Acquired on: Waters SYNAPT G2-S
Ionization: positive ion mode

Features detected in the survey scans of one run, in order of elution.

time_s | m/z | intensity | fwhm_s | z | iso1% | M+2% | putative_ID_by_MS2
82 | 136.040 | 1.6e4 | 16 | - | - | - |
82 | 330.060 | 6.3e3 | 16 | - | - | - |
82 | 196.097 | 5.9e3 | 16 | - | - | - |
87 | 153.067 | 9.3e4 | 15 | 1 | 7 | 1 |
87 | 144.066 | 1.3e4 | 12 | - | - | - |
87 | 173.079 | 1.1e4 | 15 | - | - | - |
87 | 181.050 | 6.2e3 | 12 | - | - | - |
87 | 218.081 | 3.7e3 | 12 | - | - | - |
87 | 187.058 | 3.5e3 | 15 | - | - | - |
87 | 110.061 | 2.9e3 | 15 | - | - | - |
91 | 276.144 | 2.9e4 | 16 | 1 | 15 | - |
91 | 182.068 | 1.9e4 | 16 | - | - | - |
91 | 343.064 | 1.2e4 | 16 | - | - | - |
91 | 168.063 | 1.1e4 | 12 | - | - | - |
91 | 239.100 | 9.8e3 | 16 | - | - | - |
91 | 166.050 | 7.5e3 | 16 | - | - | - |
91 | 184.060 | 4.8e3 | 12 | - | - | - |
91 | 160.134 | 4.3e3 | 16 | - | - | - |
94 | 257.114 | 1.5e4 | 15 | 1 | 14 | - |
94 | 203.082 | 1.1e4 | 15 | - | - | - |
94 | 407.116 | 1.0e4 | 15 | - | - | - |
94 | 232.064 | 8.4e3 | 15 | - | - | - |
94 | 175.087 | 5.2e3 | 35 | - | - | - |
94 | 145.050 | 3.6e3 | 15 | - | - | - |
94 | 157.077 | 3.2e3 | 15 | - | - | - |
94 | 121.065 | 3.1e3 | 15 | - | - | - |
99 | 183.052 | 1.7e5 | 16 | - | - | - | C6H7N4O3+
99 | 155.056 | 1.2e4 | 16 | - | - | - |
99 | 218.139 | 1.1e4 | 12 | - | - | - |
99 | 260.150 | 1.0e4 | 16 | - | - | - |
99 | 227.126 | 6.9e3 | 20 | - | - | - |
99 | 139.051 | 5.8e3 | 12 | - | - | - |
99 | 267.004 | 3.5e3 | 12 | - | - | - |
102 | 180.088 | 5.1e4 | 17 | - | - | - |
102 | 262.165 | 2.1e4 | 17 | - | - | - |
102 | 154.050 | 1.7e4 | 25 | - | - | - |
102 | 150.092 | 9.1e3 | 17 | - | - | - |
102 | 223.106 | 5.8e3 | 25 | - | - | - |
102 | 334.112 | 5.7e3 | 17 | - | - | - |
102 | 312.130 | 5.5e3 | 17 | - | - | - |
102 | 339.069 | 5.5e3 | 28 | - | - | - |
102 | 125.024 | 4.8e3 | 21 | - | - | - |
102 | 148.040 | 3.6e3 | 28 | - | - | - |
102 | 377.142 | 2.9e3 | 28 | - | - | - |
107 | 167.057 | 5.8e5 | 12 | - | - | - |
107 | 151.062 | 1.5e5 | 17 | - | - | - |
107 | 290.160 | 8.8e4 | 13 | - | - | - |
107 | 227.103 | 1.4e4 | 17 | - | - | - |
107 | 346.222 | 6.9e3 | 13 | - | - | - |
107 | 217.105 | 6.0e3 | 24 | - | - | - |
107 | 209.092 | 4.8e3 | 25 | - | - | - |
107 | 181.049 | 4.7e3 | 32 | - | - | - |
110 | 120.081 | 1.8e5 | 17 | 1 | 7 | - |
110 | 242.100 | 4.7e4 | 17 | - | - | - |
110 | 340.103 | 4.0e4 | 20 | - | - | - |
110 | 367.150 | 3.7e4 | 17 | - | - | - |
110 | 166.087 | 2.7e4 | 17 | - | - | - |
110 | 103.055 | 2.0e4 | 25 | - | - | - |
110 | 182.080 | 1.6e4 | 20 | - | - | - |
110 | 169.098 | 1.4e4 | 17 | - | - | - |
110 | 184.097 | 1.3e4 | 12 | - | - | - |
110 | 231.084 | 1.1e4 | 20 | - | - | - |
110 | 127.040 | 1.1e4 | 17 | - | - | - |
110 | 256.118 | 9.8e3 | 20 | - | - | - |
110 | 118.087 | 9.5e3 | 17 | - | - | - |
110 | 319.136 | 9.1e3 | 17 | - | - | - |
110 | 192.066 | 7.4e3 | 17 | - | - | - |
110 | 221.092 | 7.4e3 | 32 | - | - | - |
110 | 170.081 | 7.4e3 | 17 | - | - | - |
110 | 180.102 | 6.1e3 | 17 | - | - | - |
110 | 164.107 | 4.6e3 | 16 | - | - | - |
110 | 201.074 | 4.4e3 | 17 | - | - | - |
110 | 366.177 | 3.3e3 | 25 | - | - | - |
110 | 224.092 | 2.9e3 | 29 | - | - | - |
110 | 204.066 | 2.9e3 | 42 | - | - | - |
115 | 302.160 | 9.4e4 | 12 | - | - | - |
115 | 148.113 | 4.8e4 | 16 | - | - | - |
115 | 206.045 | 3.5e4 | 12 | - | - | - |
115 | 279.134 | 2.1e4 | 20 | - | - | - |
115 | 171.064 | 1.4e4 | 16 | - | - | - |
115 | 223.096 | 1.3e4 | 12 | - | - | - |
115 | 401.142 | 1.3e4 | 16 | - | - | - |
115 | 129.055 | 1.0e4 | 20 | - | - | - |
115 | 192.102 | 1.0e4 | 16 | - | - | - |
115 | 303.095 | 9.2e3 | 20 | - | - | - |
115 | 237.123 | 8.7e3 | 12 | - | - | - |
115 | 240.123 | 8.4e3 | 20 | - | - | - |
115 | 194.118 | 7.1e3 | 16 | - | - | - |
115 | 107.050 | 6.6e3 | 16 | - | - | - |
115 | 255.084 | 6.5e3 | 24 | - | - | - |
115 | 213.124 | 5.1e3 | 24 | - | - | - |
115 | 152.107 | 5.1e3 | 20 | - | - | - |
115 | 269.150 | 4.5e3 | 29 | - | - | - |
115 | 381.079 | 4.5e3 | 16 | - | - | - |
115 | 254.102 | 4.1e3 | 29 | - | - | - |
115 | 152.034 | 4.1e3 | 41 | - | - | - |
115 | 378.080 | 3.9e3 | 41 | - | - | - |
115 | 218.081 | 3.9e3 | 29 | - | - | - |
115 | 213.074 | 3.4e3 | 20 | - | - | - |
115 | 226.070 | 3.0e3 | 24 | - | - | - |
115 | 274.093 | 2.9e3 | 29 | - | - | - |
119 | 181.073 | 1.3e6 | 20 | - | - | - | C7H9N4O2+
119 | 348.069 | 2.0e5 | 17 | - | - | - |
119 | 132.045 | 9.2e4 | 20 | - | - | - |
119 | 207.111 | 6.1e4 | 12 | - | - | - |
119 | 201.124 | 5.8e4 | 17 | - | - | - |
119 | 195.113 | 2.9e4 | 20 | - | - | - |
119 | 275.111 | 2.8e4 | 20 | - | - | - |
119 | 126.092 | 1.6e4 | 12 | - | - | - |
119 | 209.129 | 1.2e4 | 20 | - | - | - |
119 | 130.050 | 1.2e4 | 20 | - | - | - |
119 | 229.118 | 9.4e3 | 20 | 1 | 20 | - |
119 | 110.072 | 8.6e3 | 20 | - | - | - |
119 | 164.071 | 8.4e3 | 20 | - | - | - |
119 | 255.134 | 8.4e3 | 20 | - | - | - |
119 | 238.107 | 6.9e3 | 20 | - | - | - |
119 | 283.128 | 6.6e3 | 20 | - | - | - |
119 | 277.117 | 5.6e3 | 12 | - | - | - |
119 | 116.071 | 5.6e3 | 46 | - | - | - |
119 | 269.111 | 5.5e3 | 16 | - | - | - |
119 | 369.081 | 4.9e3 | 24 | - | - | - |
119 | 224.129 | 4.8e3 | 17 | - | - | - |
119 | 172.097 | 4.7e3 | 16 | - | - | - |
119 | 176.071 | 4.7e3 | 29 | - | - | - |
119 | 154.087 | 4.6e3 | 37 | - | - | - |
119 | 267.134 | 4.2e3 | 20 | - | - | - |
119 | 250.108 | 3.8e3 | 29 | - | - | - |
119 | 155.071 | 3.5e3 | 20 | - | - | - |
119 | 289.125 | 3.4e3 | 37 | - | - | - |
123 | 188.071 | 6.1e5 | 16 | - | - | - | C11H10NO2+
123 | 146.061 | 2.7e5 | 16 | - | - | - |
123 | 316.175 | 1.1e5 | 12 | - | - | - |
123 | 385.147 | 9.2e4 | 12 | 1 | 15 | - | C16H26NaO9+
123 | 151.039 | 9.0e4 | 16 | - | - | - |
123 | 144.081 | 8.6e4 | 17 | - | - | - |
123 | 118.066 | 7.5e4 | 16 | - | - | - |
123 | 205.098 | 6.8e4 | 20 | - | - | - |
123 | 121.029 | 3.7e4 | 34 | - | - | - |
123 | 170.061 | 3.6e4 | 25 | - | - | - |
123 | 399.126 | 2.8e4 | 16 | 1 | 18 | - |
123 | 281.149 | 1.9e4 | 20 | - | - | - |
123 | 344.207 | 1.7e4 | 16 | - | - | - |
123 | 150.056 | 1.5e4 | 34 | - | - | - |
123 | 343.099 | 1.4e4 | 16 | - | - | - |
123 | 253.116 | 1.3e4 | 37 | - | - | - |
123 | 302.196 | 1.3e4 | 20 | - | - | - |
123 | 123.045 | 1.0e4 | 16 | - | - | - |
123 | 286.140 | 1.0e4 | 24 | - | - | - |
123 | 115.055 | 9.3e3 | 20 | - | - | - |
123 | 120.045 | 9.3e3 | 20 | - | - | - |
123 | 134.061 | 7.9e3 | 32 | - | - | - |
123 | 423.089 | 7.4e3 | 32 | - | - | - |
123 | 163.040 | 7.2e3 | 16 | - | - | - |
123 | 190.087 | 6.6e3 | 20 | - | - | - |
123 | 160.076 | 6.1e3 | 16 | - | - | - |
123 | 194.081 | 5.9e3 | 29 | - | - | - |
123 | 198.113 | 5.4e3 | 24 | - | - | - |
123 | 326.160 | 4.8e3 | 25 | - | - | - |
123 | 173.056 | 4.5e3 | 20 | - | - | - |
123 | 211.108 | 4.3e3 | 24 | - | - | - |
123 | 196.096 | 4.2e3 | 49 | - | - | - |
123 | 167.070 | 4.0e3 | 24 | - | - | - |
123 | 353.086 | 4.0e3 | 34 | - | - | - |
123 | 183.113 | 3.7e3 | 16 | - | - | - |
123 | 141.056 | 3.2e3 | 20 | - | - | - |
123 | 145.064 | 3.0e3 | 29 | - | - | - |
123 | 162.023 | 2.9e3 | 25 | - | - | - |
127 | 153.055 | 1.1e5 | 17 | - | - | - |
127 | 177.055 | 4.7e4 | 17 | 1 | 10 | - |
127 | 125.060 | 4.6e4 | 17 | - | - | - |
127 | 338.087 | 4.4e4 | 20 | 1 | 19 | - |
127 | 317.121 | 4.3e4 | 20 | - | - | - |
127 | 162.055 | 2.7e4 | 17 | 1 | 7 | - |
127 | 195.065 | 2.2e4 | 17 | - | - | - |
127 | 235.108 | 1.4e4 | 12 | - | - | - |
127 | 309.142 | 1.4e4 | 12 | - | - | - |
127 | 197.129 | 1.3e4 | 13 | - | - | - |
127 | 211.058 | 9.1e3 | 20 | - | - | - |
127 | 210.113 | 9.1e3 | 32 | - | - | - |
127 | 387.161 | 9.0e3 | 25 | - | - | - |
127 | 261.124 | 7.5e3 | 13 | - | - | - |
127 | 165.055 | 7.5e3 | 29 | - | - | - |
127 | 149.060 | 7.3e3 | 20 | - | - | - |
127 | 151.076 | 6.9e3 | 17 | - | - | - |
127 | 237.075 | 6.6e3 | 37 | - | - | - |
127 | 208.097 | 5.0e3 | 25 | - | - | - |
127 | 425.142 | 4.9e3 | 17 | - | - | - |
127 | 215.089 | 4.9e3 | 24 | - | - | - |
127 | 138.092 | 4.6e3 | 34 | - | - | - |
127 | 236.092 | 4.5e3 | 29 | - | - | - |
127 | 427.157 | 4.2e3 | 37 | - | - | - |
127 | 119.050 | 4.0e3 | 29 | - | - | - |
127 | 252.086 | 3.9e3 | 34 | - | - | - |
127 | 240.086 | 3.6e3 | 29 | - | - | - |
131 | 241.105 | 1.2e4 | 46 | - | - | - |
131 | 156.102 | 8.8e3 | 36 | - | - | - |
131 | 197.093 | 5.9e3 | 29 | - | - | - |
131 | 193.049 | 4.5e3 | 29 | - | - | - |
131 | 403.157 | 3.7e3 | 20 | - | - | - |
131 | 274.109 | 3.3e3 | 29 | - | - | - |
131 | 441.172 | 2.8e3 | 41 | - | - | - |
136 | 395.095 | 1.3e5 | 17 | 1 | 15 | - |
136 | 137.060 | 2.2e4 | 17 | - | - | - |
136 | 439.157 | 2.0e4 | 20 | 1 | 21 | - |
136 | 179.070 | 1.7e4 | 17 | - | - | - |
136 | 192.104 | 1.4e4 | 17 | - | - | - |
136 | 381.116 | 1.3e4 | 17 | 1 | 25 | - |
136 | 225.073 | 1.2e4 | 17 | - | - | - |
136 | 285.085 | 9.4e3 | 25 | - | - | - |
136 | 393.079 | 9.1e3 | 29 | - | - | - |
136 | 133.102 | 8.4e3 | 17 | - | - | - |
136 | 263.102 | 5.8e3 | 41 | - | - | - |
136 | 209.116 | 5.7e3 | 25 | - | - | - |
136 | 205.123 | 5.4e3 | 20 | - | - | - |
136 | 149.097 | 4.1e3 | 61 | - | - | - |
136 | 379.099 | 3.9e3 | 41 | - | - | - |
136 | 225.124 | 3.6e3 | 37 | - | - | - |
136 | 359.132 | 3.4e3 | 25 | - | - | - |
136 | 325.127 | 3.2e3 | 29 | - | - | - |
139 | 130.051 | 9.3e5 | 12 | 1 | 5 | - |
139 | 287.101 | 7.7e5 | 12 | - | - | - | C13H16N2O4 [M+Na]+
139 | 265.118 | 5.8e5 | 12 | - | - | - | C13H16N2O4 [M+H]+
139 | 248.092 | 1.7e5 | 17 | - | - | - |
139 | 136.077 | 1.2e5 | 12 | - | - | - |
139 | 129.067 | 1.2e5 | 17 | - | - | - |
139 | 247.108 | 1.0e5 | 17 | - | - | - |
139 | 147.077 | 6.6e4 | 17 | - | - | - |
139 | 243.134 | 6.2e4 | 20 | - | - | - |
139 | 219.113 | 2.9e4 | 25 | - | - | - |
139 | 330.191 | 2.6e4 | 12 | - | - | - |
139 | 220.098 | 2.3e4 | 12 | - | - | - |
139 | 340.175 | 2.0e4 | 20 | 1 | 20 | - |
139 | 226.108 | 1.1e4 | 20 | - | - | - |
139 | 289.106 | 9.6e3 | 12 | - | - | - |
139 | 207.065 | 8.9e3 | 20 | - | - | - |
139 | 202.086 | 3.6e3 | 22 | - | - | - |
139 | 174.055 | 3.6e3 | 25 | - | - | - |
144 | 118.066 | 3.2e5 | 16 | - | - | - |
144 | 202.048 | 2.0e5 | 24 | - | - | - |
144 | 105.034 | 1.0e5 | 12 | - | - | - |
144 | 319.127 | 7.4e4 | 24 | - | - | - |
144 | 152.071 | 4.9e4 | 16 | - | - | - |
144 | 362.085 | 3.8e4 | 24 | - | - | - |
144 | 340.103 | 3.8e4 | 12 | - | - | - |
144 | 164.071 | 3.1e4 | 16 | - | - | - |
144 | 123.045 | 2.2e4 | 16 | - | - | - |
144 | 145.029 | 1.6e4 | 16 | - | - | - |
144 | 274.069 | 1.4e4 | 12 | - | - | - |
144 | 397.110 | 1.3e4 | 12 | - | - | - |
144 | 350.086 | 1.1e4 | 24 | - | - | - |
144 | 180.065 | 8.7e3 | 54 | - | - | - |
144 | 300.181 | 8.4e3 | 17 | - | - | - |
144 | 246.075 | 6.7e3 | 29 | - | - | - |
144 | 361.146 | 6.0e3 | 24 | - | - | - |
144 | 117.034 | 5.1e3 | 12 | - | - | - |
144 | 467.189 | 4.9e3 | 16 | - | - | - |
144 | 301.116 | 4.4e3 | 37 | - | - | - |
144 | 263.090 | 4.2e3 | 16 | - | - | - |
144 | 293.100 | 4.1e3 | 20 | - | - | - |
144 | 217.048 | 3.2e3 | 16 | - | - | - |
144 | 385.110 | 3.0e3 | 41 | - | - | - |
144 | 168.081 | 2.8e3 | 25 | - | - | - |
148 | 130.066 | 3.8e4 | 20 | 1 | 9 | - |
148 | 139.076 | 1.4e4 | 20 | - | - | - |
148 | 383.131 | 1.4e4 | 29 | - | - | - |
148 | 391.100 | 1.2e4 | 29 | - | - | - |
148 | 229.105 | 1.0e4 | 17 | - | - | - |
148 | 423.163 | 8.5e3 | 17 | 1 | 25 | - |
148 | 147.044 | 8.5e3 | 34 | - | - | - |
148 | 221.079 | 8.0e3 | 20 | - | - | - |
148 | 158.060 | 7.8e3 | 25 | - | - | - |
148 | 267.121 | 7.5e3 | 37 | - | - | - |
148 | 357.116 | 5.0e3 | 29 | - | - | - |
148 | 342.192 | 4.4e3 | 20 | - | - | - |
148 | 311.146 | 4.0e3 | 37 | - | - | - |
148 | 247.131 | 3.6e3 | 20 | - | - | - |
148 | 443.189 | 3.6e3 | 25 | - | - | - |
148 | 179.107 | 3.3e3 | 17 | - | - | - |
148 | 373.148 | 3.3e3 | 29 | - | - | - |
148 | 165.092 | 3.2e3 | 20 | - | - | - |
148 | 167.107 | 2.9e3 | 29 | - | - | - |
151 | 146.061 | 2.0e4 | 12 | - | - | - |
151 | 425.177 | 1.3e4 | 20 | - | - | - |
151 | 284.119 | 1.0e4 | 24 | - | - | - |
151 | 326.196 | 5.7e3 | 15 | - | - | - |
151 | 309.132 | 5.5e3 | 24 | - | - | - |
151 | 191.143 | 4.7e3 | 25 | - | - | - |
151 | 469.204 | 4.1e3 | 25 | - | - | - |
151 | 311.183 | 3.0e3 | 15 | - | - | - |
156 | 302.196 | 4.2e4 | 13 | 1 | 15 | - |
156 | 367.136 | 1.8e4 | 17 | - | - | - |
156 | 239.090 | 1.2e4 | 17 | - | - | - |
156 | 316.212 | 6.9e3 | 29 | - | - | - |
156 | 135.117 | 6.6e3 | 17 | - | - | - |
156 | 191.106 | 4.4e3 | 32 | - | - | - |
160 | 369.152 | 1.6e5 | 17 | - | - | - |
160 | 135.045 | 1.4e5 | 20 | - | - | - |
160 | 225.110 | 6.9e4 | 17 | - | - | - |
160 | 138.092 | 2.6e4 | 17 | - | - | - |
160 | 107.050 | 1.3e4 | 17 | - | - | - |
160 | 193.122 | 6.5e3 | 17 | - | - | - |
160 | 269.136 | 5.0e3 | 37 | - | - | - |
160 | 153.055 | 4.5e3 | 20 | - | - | - |
160 | 107.086 | 3.3e3 | 22 | - | - | - |
165 | 130.051 | 4.2e4 | 12 | - | - | - |
165 | 288.084 | 2.6e4 | 17 | - | - | - |
165 | 266.103 | 2.2e4 | 29 | - | - | - |
165 | 328.212 | 1.4e4 | 17 | 1 | 19 | - |
165 | 211.145 | 6.6e3 | 24 | - | - | - |
165 | 147.081 | 5.1e3 | 17 | - | - | - |
165 | 119.086 | 3.8e3 | 32 | - | - | - |
165 | 170.061 | 3.0e3 | 22 | - | - | - |
168 | 235.170 | 5.9e4 | 25 | - | - | - | C15H23O2+
168 | 237.074 | 2.5e4 | 17 | - | - | - |
168 | 374.085 | 2.4e4 | 17 | 1 | 17 | - |
168 | 451.194 | 2.0e4 | 17 | - | - | - |
168 | 177.128 | 1.7e4 | 17 | - | - | - |
168 | 429.211 | 1.3e4 | 20 | 1 | 25 | - |
168 | 411.201 | 1.3e4 | 25 | - | - | - |
168 | 176.071 | 9.0e3 | 13 | - | - | - |
168 | 163.007 | 4.9e3 | 17 | - | - | - |
168 | 330.228 | 4.2e3 | 29 | - | - | - |
168 | 207.138 | 4.2e3 | 17 | - | - | - |
168 | 133.066 | 3.8e3 | 20 | - | - | - |
168 | 105.070 | 3.7e3 | 58 | - | - | - |
168 | 238.108 | 3.6e3 | 15 | - | - | - |
173 | 491.227 | 3.7e4 | 12 | - | - | - |
173 | 199.022 | 1.8e4 | 15 | - | - | - |
173 | 148.077 | 6.2e3 | 15 | - | - | - |
173 | 239.126 | 4.7e3 | 20 | - | - | - |
173 | 207.100 | 3.7e3 | 37 | - | - | - |
173 | 193.086 | 3.1e3 | 20 | - | - | - |
176 | 265.106 | 6.3e3 | 28 | - | - | - |
176 | 307.116 | 3.6e3 | 20 | - | - | - |
176 | 249.111 | 3.5e3 | 17 | - | - | - |
176 | 421.148 | 3.2e3 | 24 | - | - | - |
180 | 272.186 | 1.7e5 | 15 | - | - | - |
180 | 257.150 | 7.2e4 | 32 | - | - | - |
180 | 344.207 | 3.3e4 | 15 | - | - | - |
180 | 427.194 | 1.4e4 | 15 | - | - | - |
180 | 137.060 | 1.3e4 | 15 | - | - | - |
180 | 397.110 | 1.3e4 | 20 | - | - | - |
180 | 130.050 | 1.2e4 | 15 | - | - | - |
180 | 305.186 | 1.2e4 | 15 | - | - | - |
180 | 221.080 | 1.0e4 | 20 | - | - | - |
180 | 240.123 | 9.5e3 | 20 | - | - | - |
180 | 175.149 | 5.3e3 | 15 | - | - | - |
180 | 109.066 | 5.2e3 | 37 | - | - | - |
180 | 301.114 | 5.2e3 | 17 | - | - | - |
180 | 129.067 | 5.1e3 | 20 | - | - | - |
180 | 163.076 | 3.9e3 | 15 | - | - | - |
180 | 471.220 | 3.6e3 | 15 | - | - | - |
180 | 407.094 | 3.4e3 | 20 | - | - | - |
185 | 321.150 | 4.9e4 | 32 | - | - | - |
185 | 239.089 | 3.8e4 | 17 | - | - | - |
185 | 217.159 | 1.2e4 | 17 | - | - | - |
185 | 399.126 | 9.6e3 | 20 | - | - | - |
185 | 483.148 | 8.3e3 | 20 | - | - | - |
185 | 197.081 | 7.7e3 | 20 | - | - | - |
188 | 451.193 | 1.1e4 | 17 | - | - | - |
188 | 463.156 | 1.0e4 | 32 | 1 | 22 | - |
188 | 235.169 | 9.8e3 | 17 | - | - | - |
188 | 211.131 | 7.4e3 | 25 | - | - | - |
188 | 151.076 | 5.8e3 | 32 | - | - | - |
188 | 120.081 | 5.5e3 | 25 | - | - | - |
188 | 229.120 | 4.8e3 | 20 | - | - | - |
188 | 223.095 | 4.7e3 | 25 | - | - | - |
188 | 411.200 | 4.2e3 | 25 | - | - | - |
188 | 316.212 | 3.8e3 | 25 | - | - | - |
188 | 123.081 | 3.0e3 | 21 | - | - | - |
188 | 201.125 | 3.0e3 | 28 | - | - | - |
193 | 191.070 | 1.4e4 | 21 | - | - | - | C11H11O3+
193 | 425.141 | 8.2e3 | 17 | 1 | 21 | - |
193 | 209.116 | 3.8e3 | 37 | - | - | - |
193 | 481.217 | 3.2e3 | 25 | - | - | - |
193 | 332.153 | 3.0e3 | 28 | - | - | - |
197 | 291.131 | 1.2e4 | 13 | - | - | - |
197 | 449.178 | 6.1e3 | 25 | - | - | - |
197 | 107.050 | 5.2e3 | 17 | - | - | - |
201 | 272.186 | 1.6e4 | 15 | - | - | - |
201 | 188.071 | 1.1e4 | 20 | - | - | - |
201 | 130.066 | 8.8e3 | 20 | - | - | - |
201 | 118.066 | 6.3e3 | 15 | - | - | - |
201 | 146.060 | 4.5e3 | 20 | - | - | - |
205 | 345.152 | 2.7e4 | 20 | 1 | 14 | - |
205 | 387.162 | 7.4e3 | 24 | - | - | - |
205 | 483.146 | 6.3e3 | 20 | - | - | - |
205 | 453.209 | 5.4e3 | 45 | - | - | - |
205 | 473.198 | 3.3e3 | 25 | - | - | - |
208 | 385.147 | 2.0e4 | 15 | 1 | 15 | - |
208 | 305.186 | 1.1e4 | 35 | - | - | - |
208 | 423.163 | 4.1e3 | 41 | 1 | 23 | - |
208 | 269.136 | 3.6e3 | 24 | - | - | - |
213 | 346.222 | 3.4e4 | 17 | - | - | - |
213 | 221.079 | 2.8e4 | 17 | - | - | - |
213 | 181.087 | 2.2e4 | 20 | - | - | - |
213 | 135.081 | 1.1e4 | 17 | - | - | - |
213 | 293.146 | 1.0e4 | 23 | - | - | - |
213 | 237.044 | 7.9e3 | 23 | - | - | - |
213 | 411.199 | 7.1e3 | 17 | - | - | - |
